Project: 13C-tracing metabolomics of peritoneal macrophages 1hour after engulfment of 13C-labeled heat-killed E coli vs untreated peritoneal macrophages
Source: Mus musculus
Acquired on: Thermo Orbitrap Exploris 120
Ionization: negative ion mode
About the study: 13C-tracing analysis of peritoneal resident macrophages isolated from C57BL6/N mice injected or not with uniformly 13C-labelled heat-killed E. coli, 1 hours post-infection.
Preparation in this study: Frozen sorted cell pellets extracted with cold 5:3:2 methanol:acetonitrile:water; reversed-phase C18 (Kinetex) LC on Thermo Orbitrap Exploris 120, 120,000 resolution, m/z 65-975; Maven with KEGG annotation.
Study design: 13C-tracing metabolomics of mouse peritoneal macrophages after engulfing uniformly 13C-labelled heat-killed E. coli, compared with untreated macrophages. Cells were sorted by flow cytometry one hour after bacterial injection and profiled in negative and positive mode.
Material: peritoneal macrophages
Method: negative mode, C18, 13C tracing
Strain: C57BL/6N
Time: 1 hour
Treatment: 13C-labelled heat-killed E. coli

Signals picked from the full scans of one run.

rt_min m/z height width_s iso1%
2.36 703.600 1.8e5 5 -
2.36 441.359 1.6e5 1 -
2.36 343.212 1.4e5 3 -
2.36 329.161 1.3e5 4 -
2.36 313.129 1.1e5 2 -
2.36 79.957 8.4e5 2 -
2.36 444.245 6.3e5 24 -
2.36 876.507 3.1e5 12 -
2.36 313.275 3.0e5 2 -
2.36 271.119 2.2e5 3 -
2.36 211.170 2.1e5 5 -
2.36 315.145 2.1e5 11 -
2.36 611.329 1.5e5 1 -
2.36 315.181 1.4e5 3 -
2.36 314.168 1.3e5 2 -
2.36 343.995 1.3e5 2 -
2.36 113.989 1.1e5 3 -
2.37 769.503 4.3e5 2 41
2.37 367.285 4.1e5 2 -
2.37 392.284 3.2e5 6 -
2.37 445.336 2.0e5 2 -
2.37 160.937 1.8e5 7 -
2.37 736.487 1.5e5 4 -
2.37 680.550 1.5e5 2 -
2.37 97.579 1.3e5 2 -
2.37 734.973 3.8e5 12 -
2.37 332.174 2.8e5 13 -
2.37 612.386 2.0e5 4 -
2.37 819.496 1.9e5 4 -
2.37 393.296 1.5e5 2 -
2.37 832.514 1.4e5 4 -
2.37 709.463 1.6e5 3 -
2.37 148.953 1.6e5 8 -
2.37 725.532 1.5e5 2 -
2.37 66.010 1.3e5 2 -
2.38 801.539 6.9e5 1 -
2.38 171.066 2.6e5 10 -
2.38 241.145 1.3e5 3 -
2.38 509.375 1.2e5 3 -
2.38 397.254 5.2e5 18 -
2.38 871.549 4.4e5 2 75
2.38 446.242 2.7e5 14 -
2.38 217.108 1.9e5 34 -
2.38 417.211 1.8e5 9 -
2.38 700.501 1.3e5 4 -
2.38 513.355 1.2e5 3 -
2.38 155.035 1.2e5 2 -
2.39 525.201 6.5e5 21 -
2.39 344.175 2.9e5 4 -
2.39 217.072 2.6e5 16 -
2.39 806.499 1.9e5 16 -
2.39 155.071 1.5e5 2 -
2.39 72.993 1.4e5 3 -
2.39 773.495 1.3e5 4 -
2.39 345.155 1.3e5 4 -
2.39 673.563 4.2e5 2 -
2.39 674.565 3.0e5 1 -
2.39 777.564 2.8e5 7 -
2.39 224.866 2.3e5 22 -
2.39 699.517 2.2e5 11 -
2.39 215.056 2.1e5 7 -
2.39 187.134 1.6e5 2 -
2.39 723.498 1.6e5 11 -
2.39 538.388 1.2e5 2 -
2.40 366.218 6.7e5 3 -
2.40 301.166 4.8e5 2 -
2.40 255.088 3.8e5 8 -
2.40 607.444 2.5e5 1 -
2.40 315.254 2.3e5 9 -
2.40 393.313 1.5e5 8 -
2.40 403.138 1.3e5 2 -
2.40 248.582 4.5e5 15 -
2.40 361.187 4.2e5 1 -
2.40 367.269 3.0e5 12 -
2.40 337.143 2.8e5 1 -
2.40 331.140 1.8e5 17 -
2.40 431.320 1.5e5 2 -
2.41 157.051 7.0e5 87 -
2.41 242.176 2.0e5 4 -
2.41 215.165 1.5e5 6 -
2.41 425.328 3.2e5 3 -
2.41 769.558 2.2e5 6 -
2.41 772.988 1.7e5 2 -
2.41 112.052 1.6e5 2 -
2.41 129.056 8.5e5 24 -
2.41 79.957 8.2e5 8 -
2.41 381.260 2.4e5 20 -
2.41 735.476 2.0e5 2 -
2.41 333.220 1.6e5 2 -
2.42 371.317 3.0e5 1 -
2.42 401.141 2.8e5 15 -
2.42 227.015 2.2e5 31 -
2.42 803.581 2.1e5 6 -
2.42 84.009 1.9e5 8 -
2.42 473.367 1.8e5 2 -
2.42 252.073 1.7e5 6 -
2.42 736.528 1.4e5 2 -
2.42 277.184 6.5e5 74 -
2.42 97.328 5.0e5 22 -
2.42 241.072 4.4e5 3 -
2.42 768.555 3.9e5 7 -
2.42 342.173 3.5e5 2 -
2.42 389.287 3.4e5 5 -
2.42 534.354 3.2e5 17 -
2.42 111.929 3.0e5 20 -
2.42 754.503 2.8e5 4 50
2.42 418.344 2.8e5 6 -
2.42 823.582 1.9e5 15 -
2.42 905.540 1.5e5 6 -
2.42 174.049 1.5e5 3 -
2.42 97.579 1.3e5 15 -
2.42 397.333 1.2e5 2 -
2.43 734.472 3.6e5 2 -
2.43 526.203 2.4e5 7 -
2.43 143.035 2.4e5 21 -
2.43 203.056 1.8e5 11 -
2.43 466.310 1.7e5 3 -
2.43 227.129 1.5e5 4 -
2.43 145.087 1.2e5 6 -
2.43 327.180 5.9e5 76 -
2.43 611.384 5.1e5 36 -
2.43 207.012 4.5e5 56 -
2.43 847.550 2.2e5 3 -
2.43 311.259 1.9e5 2 -
2.43 341.206 1.7e5 4 -
2.43 249.078 1.6e5 2 -
2.43 611.329 1.6e5 15 -
2.43 136.863 1.3e5 2 -
2.43 305.203 1.2e5 2 -
2.43 245.067 1.1e5 2 -
2.43 738.629 1.0e5 2 -
2.44 601.524 4.8e5 2 46
2.44 747.479 4.3e5 3 41
2.44 118.918 3.0e5 8 -
2.44 175.061 1.9e5 2 -
2.44 325.167 1.9e5 4 -
2.44 325.275 1.8e5 2 -
2.44 758.499 1.5e5 3 -
2.44 756.555 1.5e5 3 -
2.44 66.010 1.2e5 4 -
2.44 807.501 1.2e5 1 -
2.44 125.061 1.1e5 3 -
2.44 312.167 1.1e5 2 -
2.44 297.280 2.4e5 4 -
2.44 257.139 2.0e5 14 -
2.44 279.164 1.6e5 11 -
2.44 766.517 1.0e5 2 -
2.45 175.874 2.2e5 8 -
2.45 155.071 1.8e5 1 -
2.45 460.355 1.6e5 3 -
2.45 301.129 1.4e5 7 -
2.45 337.206 1.2e5 2 -
2.45 225.186 7.3e5 2 -
2.45 299.202 3.6e5 2 -
2.45 555.482 3.1e5 2 -
2.45 341.270 2.8e5 2 -
2.45 85.725 2.6e5 2 -
2.45 563.249 2.0e5 9 -
2.45 721.482 1.8e5 6 -
2.45 242.176 1.8e5 14 -
2.46 777.538 7.4e5 1 29
2.46 833.518 4.3e5 3 -
2.46 778.562 2.0e5 1 -
2.46 328.184 1.5e5 7 -
2.46 187.134 1.5e5 7 -
2.46 539.326 1.3e5 3 -
2.46 469.354 1.9e5 2 -
2.46 738.541 1.2e5 2 -
2.46 744.551 1.8e5 6 -
2.46 612.387 1.5e5 2 -
2.47 117.056 3.8e5 37 -
2.47 411.348 2.6e5 2 -
2.47 701.513 2.2e5 23 -
2.47 331.176 1.6e5 2 -
2.47 859.534 8.9e5 2 52
2.47 227.202 8.5e5 2 17
2.47 309.174 3.6e5 31 -
2.47 699.497 2.7e5 13 -
2.47 873.566 2.5e5 1 82
2.47 561.438 2.4e5 15 -
2.47 426.188 2.3e5 5 -
2.47 793.580 1.9e5 12 -
2.47 533.393 1.2e5 3 -
2.47 359.171 1.2e5 5 -
2.48 543.482 8.3e5 2 25
2.48 793.558 2.8e5 12 -
2.48 173.118 2.0e5 23 -
2.48 466.310 1.9e5 1 -
2.48 732.484 1.7e5 4 -
2.48 431.320 1.6e5 2 -
2.48 87.617 1.5e5 8 -
2.48 723.497 1.4e5 8 -
2.48 655.456 1.4e5 2 -
2.48 757.503 1.3e5 4 -
2.48 772.487 9.7e4 3 -
2.48 389.322 8.6e5 8 -
2.48 89.024 4.0e5 24 -
2.48 128.035 3.0e5 31 -
2.48 451.325 2.3e5 8 -
2.48 160.937 2.2e5 5 -
